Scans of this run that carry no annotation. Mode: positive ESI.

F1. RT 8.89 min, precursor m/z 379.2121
m/z	Relative intensity
55.071	0.039
89.117	0.037
101.062	0.053
149.024	0.447
172.943	0.225
214.953	1.000
232.965	0.261
232.984	0.100
256.959	0.450
257.002	0.109
258.947	0.240
258.970	0.335
258.988	0.042
274.984	0.182
275.010	0.131
276.947	0.175
291.228	0.045
293.023	0.098
318.919	0.117
318.997	0.165
319.147	0.024
336.963	0.024
337.013	0.193
337.037	0.048
362.099	0.050
362.311	0.050

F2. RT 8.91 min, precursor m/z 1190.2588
m/z	Relative intensity
88.114	0.026
149.045	0.019
221.081	0.053
341.020	0.012
355.076	0.022
415.042	0.021
429.100	0.028
460.944	0.036
534.976	0.037
683.008	0.017
757.015	0.017
757.048	0.012
771.081	0.025
802.945	0.029
816.986	0.068
845.091	0.022
861.114	0.033
891.009	0.108
905.024	0.033
905.054	0.027
905.079	0.033
965.052	0.016
979.084	0.189
993.131	0.044
993.157	0.033
1009.157	0.028
1053.107	0.016
1067.145	0.543
1067.205	0.048
1068.146	0.017
1083.180	0.412
1141.179	0.030
1155.229	0.037
1173.165	0.013
1173.222	0.096
1190.256	1.000

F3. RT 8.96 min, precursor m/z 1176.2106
m/z	Relative intensity
221.081	0.036
534.971	0.035
668.948	0.033
742.970	0.060
742.994	0.023
757.016	0.022
788.910	0.020
802.936	0.083
831.019	0.021
876.955	0.170
891.006	0.078
965.028	0.499
1053.097	0.828
1053.176	0.022
1069.132	0.980
1127.116	0.034
1141.165	0.218
1141.211	0.081
1159.176	0.276
1176.203	1.000

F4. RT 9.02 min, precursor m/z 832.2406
m/z	Relative intensity
147.066	0.017
149.044	0.013
207.032	0.017
221.085	0.115
225.043	0.013
239.094	0.016
266.999	0.032
281.052	0.183
285.010	0.013
295.104	0.029
299.062	0.051
326.965	0.018
341.018	0.076
355.070	0.554
359.027	0.020
369.122	0.015
400.985	0.028
415.037	0.090
429.089	0.130
489.056	0.026
503.108	0.131
577.127	0.067
815.215	0.038
829.571	0.023
832.239	1.000

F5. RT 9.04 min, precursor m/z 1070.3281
m/z	Relative intensity
207.035	0.007
267.000	0.016
281.048	0.019
299.062	0.010
341.016	0.032
355.071	0.129
359.022	0.011
371.102	0.181
415.045	0.009
429.090	0.081
445.118	0.121
503.098	0.023
519.143	0.029
663.448	0.007
725.136	0.007
1070.329	1.000

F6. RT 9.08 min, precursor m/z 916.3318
m/z	Relative intensity
100.115	0.016
102.128	0.211
268.976	0.040
569.187	0.011
712.371	0.037
749.440	0.022
749.463	0.050
813.419	0.013
814.401	0.069
814.429	0.013
821.455	0.013
821.479	0.138
839.486	0.126
857.490	0.107
863.509	0.013
881.541	0.027
881.577	0.150
916.327	1.000

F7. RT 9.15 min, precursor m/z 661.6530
m/z	Relative intensity
346.335	0.076
360.353	0.094
624.612	0.032
626.613	1.000
661.646	0.130

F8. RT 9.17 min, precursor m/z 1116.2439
m/z	Relative intensity
221.083	0.042
608.981	0.045
682.998	0.044
728.923	0.059
742.977	0.073
816.988	0.169
831.047	0.059
905.058	0.469
993.135	0.787
1009.165	1.000
1099.214	0.176
1116.243	0.718

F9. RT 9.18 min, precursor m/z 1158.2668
m/z	Relative intensity
59.062	0.056
915.008	0.079
1158.268	1.000

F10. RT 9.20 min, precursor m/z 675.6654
m/z	Relative intensity
360.352	0.332
640.628	1.000
658.638	0.030
675.665	0.144

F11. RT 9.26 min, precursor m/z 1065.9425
m/z	Relative intensity
149.023	0.113
167.034	0.034
261.148	0.032
279.159	0.062
360.352	0.048
391.284	1.000
408.310	0.037
640.627	0.764
658.640	0.042
675.664	0.277
1065.941	0.235

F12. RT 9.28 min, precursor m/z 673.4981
m/z	Relative intensity
358.339	0.122
638.616	1.000
638.666	0.021
640.638	0.023
656.638	0.021
664.648	0.110

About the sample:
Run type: standard
Method: reversed phase LC-QTOF
Material: lipid standards
Dataset: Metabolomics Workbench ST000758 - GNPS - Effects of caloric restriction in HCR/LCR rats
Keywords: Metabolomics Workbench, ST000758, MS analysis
